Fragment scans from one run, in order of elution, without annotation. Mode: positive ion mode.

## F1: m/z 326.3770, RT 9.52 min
326.3773 <100>
326.1093 <48>
326.0106 <13>
325.0931 <6>
326.2851 <4>
325.0055 <1>

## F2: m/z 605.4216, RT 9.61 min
605.4213 <100>

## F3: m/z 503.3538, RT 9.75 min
503.3557 <100>
273.1835 <1>

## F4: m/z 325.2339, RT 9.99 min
325.2349 <100>
293.2103 <2>
275.1988 <2>
95.0849 <2>
109.1009 <1>
247.2051 <1>
123.1159 <1>
135.1159 <1>
121.1003 <1>
81.0696 <1>

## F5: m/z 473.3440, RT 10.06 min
473.3431 <100>
473.2863 <11>
472.3275 <1>

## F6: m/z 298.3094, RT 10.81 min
298.3094 <100>
228.2315 <2>

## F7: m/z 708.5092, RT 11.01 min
83.9137 <100>
231.8981 <89>
628.5250 <89>
329.0231 <85>
265.2321 <82>
227.9595 <79>
138.0375 <79>
86.0030 <77>
60.9956 <75>
585.5002 <75>

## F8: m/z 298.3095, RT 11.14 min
298.3087 <100>
298.3441 <19>
298.0779 <11>
298.2501 <6>
298.1585 <3>

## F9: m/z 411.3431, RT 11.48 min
411.3436 <100>
301.2107 <11>
109.1004 <5>
279.7446 <3>
117.9065 <3>
108.0162 <2>
194.2274 <2>
181.9644 <2>
197.8252 <2>
144.1280 <2>

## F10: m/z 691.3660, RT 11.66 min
691.3630 <100>
571.4131 <4>
655.6529 <2>
424.8698 <2>
129.9928 <2>
220.9060 <2>
533.3690 <2>
151.9066 <2>
89.9583 <2>

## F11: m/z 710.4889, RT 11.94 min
591.3571 <100>
647.4180 <87>
535.2951 <70>
497.2418 <38>
553.3025 <35>
276.2674 <26>
479.2317 <21>
609.3649 <14>
495.2620 <12>
199.1700 <10>

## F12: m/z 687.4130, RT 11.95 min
687.4070 <100>
362.0251 <16>
360.0275 <15>
361.0242 <14>
359.0283 <11>
240.0952 <7>
91.0570 <7>
358.0666 <6>
543.9293 <5>
641.2882 <4>

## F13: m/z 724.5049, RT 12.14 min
567.3211 <100>
511.2592 <95>
623.3829 <42>
495.2645 <37>
551.3286 <16>
439.1978 <12>
549.3079 <8>
679.4384 <6>
605.3755 <6>
335.3543 <4>

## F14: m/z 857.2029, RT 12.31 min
857.2008 <100>
152.0243 <12>
644.3838 <9>
224.2772 <8>
739.4940 <8>
775.4737 <8>
162.8197 <7>
384.0558 <7>
204.8414 <7>
812.2285 <7>

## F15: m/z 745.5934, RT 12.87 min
489.3537 <100>
745.6000 <65>
195.0983 <51>
551.5004 <28>
467.3714 <28>
573.4799 <11>
461.3199 <10>
95.0854 <10>
109.1015 <9>
417.7216 <6>

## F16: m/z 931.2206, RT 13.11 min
931.2198 <100>
672.9233 <3>
631.7717 <3>
595.3802 <3>
863.0134 <3>
919.9017 <3>
401.7383 <3>
624.3682 <3>
547.0349 <3>
554.0743 <3>

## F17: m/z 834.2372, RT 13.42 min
299.0604 <100>
239.0941 <92>
355.0685 <87>
357.0668 <65>
167.0549 <59>
359.0264 <47>
301.0585 <41>
356.0692 <40>
300.0611 <38>
361.0247 <30>

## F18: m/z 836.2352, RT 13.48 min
357.0664 <100>
239.0939 <97>
301.0581 <95>
299.0603 <87>
167.0549 <76>
361.0244 <72>
355.0692 <72>
241.0907 <62>
300.0612 <58>
356.0694 <55>

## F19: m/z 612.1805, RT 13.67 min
357.0662 <100>
355.0683 <58>
239.0940 <56>
91.0568 <40>
299.0605 <39>
356.0688 <36>
301.0577 <36>
167.0547 <27>
241.0911 <26>
285.0084 <22>

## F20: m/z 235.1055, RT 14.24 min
235.1062 <100>
151.0384 <50>
111.0530 <18>
226.8926 <3>
175.1107 <3>
131.9735 <3>
217.1210 <3>
113.9626 <3>
175.0739 <2>
193.0840 <2>

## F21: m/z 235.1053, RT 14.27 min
235.1063 <100>
151.0384 <54>
111.0530 <18>
226.8938 <3>
131.9738 <3>
217.0854 <3>
211.9273 <2>
189.0907 <2>
217.1587 <2>
165.0916 <2>

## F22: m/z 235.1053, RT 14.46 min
235.1060 <100>
151.0383 <47>
111.0530 <18>
217.1218 <3>
175.0748 <3>
175.1115 <2>
211.9278 <1>
131.9733 <1>
175.1476 <1>
189.1265 <1>

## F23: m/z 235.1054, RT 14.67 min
235.1063 <100>
151.0384 <51>
111.0530 <19>
217.1218 <3>
217.1571 <3>
175.1113 <2>
175.0739 <2>
175.1476 <2>
193.1212 <2>
207.1008 <2>

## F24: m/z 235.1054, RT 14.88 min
235.1061 <100>
151.0384 <50>
111.0530 <17>
175.0759 <3>
217.1218 <2>
217.0856 <2>
207.1015 <2>
189.0914 <2>
193.1227 <2>
175.1116 <2>

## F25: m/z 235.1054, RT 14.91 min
235.1062 <100>
151.0384 <49>
111.0529 <14>
217.1213 <3>
217.1583 <2>
189.1270 <2>
217.0856 <2>
175.0750 <2>
175.1115 <2>
161.0952 <2>

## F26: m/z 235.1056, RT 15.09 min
235.1060 <100>
151.0384 <49>
111.0531 <18>
217.1217 <3>
217.1579 <3>
175.0751 <3>
193.1208 <2>
189.0893 <2>
203.0697 <2>
207.1004 <2>

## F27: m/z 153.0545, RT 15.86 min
153.0556 <100>
125.0591 <28>
111.0434 <17>
135.0433 <14>
135.0799 <11>
111.0799 <9>
107.0850 <8>
107.0483 <7>
109.0644 <7>
125.0959 <7>

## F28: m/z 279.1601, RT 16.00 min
279.1579 <100>
95.0851 <39>
205.0848 <32>
173.0946 <32>
161.0953 <32>
233.1505 <28>
261.1109 <28>
219.1355 <24>
147.8782 <24>
219.0988 <23>

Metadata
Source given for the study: environmental samples
Mass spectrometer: LTQ Orbitrap Elite
Run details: method: LC-MS/MS positive mode, LTQ Orbitrap Elite; latitude and longitude as deposited: 32.58 N, 117.13 W; site: Imperial Beach; material: aerosol; setting: coastal air
Project: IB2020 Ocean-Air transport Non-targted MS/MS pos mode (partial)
